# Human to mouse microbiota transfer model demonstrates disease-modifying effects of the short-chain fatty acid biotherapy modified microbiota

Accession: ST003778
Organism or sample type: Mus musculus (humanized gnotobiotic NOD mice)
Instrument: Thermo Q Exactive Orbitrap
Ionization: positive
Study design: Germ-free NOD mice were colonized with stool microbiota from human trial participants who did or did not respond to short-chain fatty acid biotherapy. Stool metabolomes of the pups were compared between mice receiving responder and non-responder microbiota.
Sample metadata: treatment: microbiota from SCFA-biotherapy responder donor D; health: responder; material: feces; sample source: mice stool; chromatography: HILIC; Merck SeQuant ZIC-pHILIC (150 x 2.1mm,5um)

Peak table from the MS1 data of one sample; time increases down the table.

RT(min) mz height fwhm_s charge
5.27 208.097 1.5e6 18 -
5.27 329.172 1.3e6 33 -
5.27 378.174 1.3e6 26 -
5.27 240.069 1.1e6 15 -
5.27 450.176 1.0e6 14 -
5.27 282.146 9.3e5 47 -
5.27 332.150 9.1e5 9 -
5.27 312.160 9.1e5 26 -
5.27 933.754 8.8e5 18 -
5.29 322.128 2.0e6 26 -
5.29 294.133 1.8e6 64 -
5.29 308.113 1.6e6 14 -
5.29 293.113 1.3e6 65 -
5.29 313.140 1.0e6 42 -
5.29 327.137 8.9e5 18 -
5.30 188.129 4.0e6 25 -
5.30 279.135 3.2e6 27 -
5.30 256.118 3.1e6 72 -
5.30 277.119 1.4e6 69 -
5.30 317.115 1.2e6 50 -
5.30 284.148 1.0e6 63 -
5.30 244.097 9.8e5 21 -
5.30 371.193 9.5e5 20 -
5.30 482.400 9.2e5 21 -
5.30 433.332 8.9e5 21 -
5.32 229.182 1.7e6 26 -
5.32 349.266 9.1e5 6 -
5.32 215.092 8.7e5 11 -
5.33 327.155 2.5e6 41 -
5.33 206.084 1.7e6 43 -
5.33 329.114 1.4e6 27 -
5.33 301.177 1.3e6 29 -
5.33 251.139 1.3e6 30 -
5.33 658.199 1.3e6 24 -
5.33 248.186 9.2e5 21 -
5.33 254.139 9.0e5 50 -
5.35 223.170 2.8e6 41 -
5.35 254.114 1.6e6 28 -
5.35 269.114 1.6e6 24 -
5.35 288.144 1.1e6 26 -
5.35 397.114 9.3e5 12 -
5.35 301.140 9.1e5 14 -
5.35 212.150 8.8e5 18 -
5.36 240.087 2.6e6 26 -
5.36 298.128 1.9e6 36 -
5.36 198.113 1.5e6 57 -
5.36 443.381 1.4e6 48 -
5.36 243.101 1.3e6 33 -
5.36 477.235 9.7e5 24 -
5.36 209.154 9.1e5 33 -
5.38 475.378 1.9e6 66 -
5.38 133.102 1.8e6 36 -
5.38 326.159 1.4e6 16 -
5.38 478.238 1.0e6 39 -
5.38 215.140 9.2e5 9 -
5.38 300.108 9.2e5 41 -
5.39 300.157 9.2e5 51 -
5.41 299.173 2.3e6 17 -
5.41 228.160 1.5e6 47 -
5.41 194.126 8.8e5 46 -
5.42 246.170 4.6e6 53 -
5.42 250.108 1.4e6 49 -
5.42 354.154 1.2e6 29 -
5.44 524.371 1.1e6 16 -
5.46 271.191 2.9e6 41 -
5.46 236.173 9.8e5 21 -
5.47 471.348 3.4e6 50 -
5.47 488.375 1.3e6 50 -
5.47 287.161 1.1e6 59 -
5.47 288.290 9.5e5 56 -
5.50 322.143 9.5e5 17 -
5.52 224.186 2.2e6 16 -
5.52 325.092 1.4e6 55 -
5.53 255.155 1.3e6 46 -
5.58 453.235 3.0e6 61 -
5.58 278.102 2.0e6 68 -
5.59 138.092 1.9e6 76 -
5.59 309.144 1.7e6 74 -
5.59 437.342 1.3e6 48 -
5.59 158.154 1.2e6 18 -
5.59 228.069 1.0e6 47 -
5.61 455.353 4.7e6 68 -
5.61 171.113 3.2e6 64 -
5.61 216.124 2.2e6 48 -
5.61 624.448 1.1e6 34 -
5.61 369.178 9.6e5 24 -
5.61 319.166 8.8e5 26 -
5.62 423.363 3.9e6 57 1
5.62 459.383 3.0e6 63 -
5.62 492.377 1.6e6 57 -
5.62 509.404 1.2e6 53 -
5.64 257.094 9.2e5 27 -
5.65 325.155 1.9e6 45 -
5.65 476.411 1.4e6 55 -
5.65 220.090 9.3e5 40 -
5.65 218.139 9.2e5 34 -
5.67 508.401 2.8e6 53 -
5.67 456.356 1.6e6 63 -
5.67 426.197 9.3e5 15 -
5.68 240.124 4.6e6 63 -
5.68 121.065 4.2e6 86 -
5.68 282.097 1.9e6 45 -
5.68 194.082 1.4e6 44 -
5.68 639.325 1.0e6 16 -
5.68 424.208 9.9e5 12 -
5.68 148.097 9.6e5 25 -
5.70 295.129 1.6e6 71 -
5.70 272.064 1.6e6 46 -
5.70 284.126 1.4e6 46 -
5.70 252.123 1.3e6 73 -
5.70 231.171 1.2e6 15 -
5.70 315.155 9.1e5 40 -
5.71 273.075 3.8e6 57 -
5.71 245.139 1.1e6 39 -
5.71 542.272 9.4e5 16 -
5.73 292.118 2.2e6 57 -
5.73 224.103 1.9e6 57 -
5.73 228.087 1.8e6 81 -
5.73 282.133 1.8e6 40 -
5.73 350.123 1.5e6 26 -
5.73 242.114 1.4e6 40 -
5.73 144.066 1.1e6 56 -
5.73 227.139 1.0e6 58 -
5.73 298.146 1.0e6 23 -
5.73 144.102 9.2e5 40 -
5.74 302.124 1.3e6 57 -
5.74 239.103 1.1e6 59 -
5.74 165.055 1.1e6 76 -
5.74 301.139 1.1e6 25 -
5.74 332.113 1.0e6 64 -
5.76 325.176 2.7e6 80 -
5.76 338.123 1.6e6 28 -
5.76 204.124 1.5e6 43 -
5.76 237.124 1.4e6 23 -
5.76 299.126 1.1e6 52 -
5.76 378.118 1.0e6 23 -
5.76 276.145 1.0e6 67 -
5.76 230.139 9.5e5 62 -
5.76 352.174 8.9e5 15 -
5.77 272.113 4.5e6 72 -
5.77 184.061 3.4e6 22 -
5.77 273.087 1.5e6 31 -
5.77 273.124 1.3e6 18 -
5.77 111.044 1.0e6 69 -
5.77 423.177 9.9e5 26 -
5.77 246.098 9.5e5 68 -
5.77 329.171 9.1e5 17 -
5.79 225.124 4.7e6 68 -
5.79 263.103 2.2e6 50 -
5.79 203.139 2.0e6 63 -
5.79 339.155 1.9e6 51 -
5.79 316.139 1.8e6 42 -
5.79 218.093 1.5e6 40 -
5.79 152.071 1.4e6 60 -
5.79 251.103 1.3e6 75 -
5.79 328.139 1.1e6 38 -
5.79 355.151 1.1e6 32 -
5.79 323.124 1.0e6 36 -
5.79 369.166 9.5e5 18 -
5.81 243.087 3.4e6 78 -
5.81 262.165 2.7e6 54 -
5.81 214.108 2.3e6 88 -
5.81 238.108 2.0e6 73 -
5.81 231.134 1.9e6 70 -
5.81 260.114 1.8e6 67 -
5.81 198.077 1.8e6 58 -
5.81 314.123 1.6e6 36 -
5.81 186.113 1.4e6 65 -
5.81 166.087 1.1e6 37 -
5.82 258.134 3.3e6 68 -
5.82 196.097 2.8e6 73 -
5.82 296.113 2.6e6 70 -
5.82 280.118 2.1e6 70 -
5.82 262.107 2.0e6 38 -
5.82 242.103 2.0e6 84 -
5.82 265.098 1.8e6 47 -
5.82 270.134 1.5e6 59 -
5.82 104.071 1.4e6 87 -
5.82 300.144 1.1e6 36 -
5.82 181.050 9.5e5 40 -
5.82 271.112 8.8e5 10 -
5.84 310.128 2.6e6 78 -
5.84 222.077 2.3e6 83 -
5.84 342.154 1.7e6 60 -
5.84 176.092 9.7e5 36 -
5.85 186.077 3.1e6 66 -
5.85 241.070 2.6e6 69 -
5.85 281.150 2.5e6 64 -
5.85 226.119 2.2e6 23 -
5.85 255.134 2.1e6 72 -
5.85 184.097 1.8e6 81 -
5.85 333.157 1.6e6 25 -
5.85 253.118 1.4e6 70 -
5.85 312.144 1.3e6 49 -
5.85 223.108 1.3e6 53 -
5.85 251.127 1.2e6 42 -
5.85 264.087 1.1e6 44 -
5.85 281.114 1.1e6 61 -
5.85 368.134 1.0e6 60 -
5.85 207.066 1.0e6 56 -
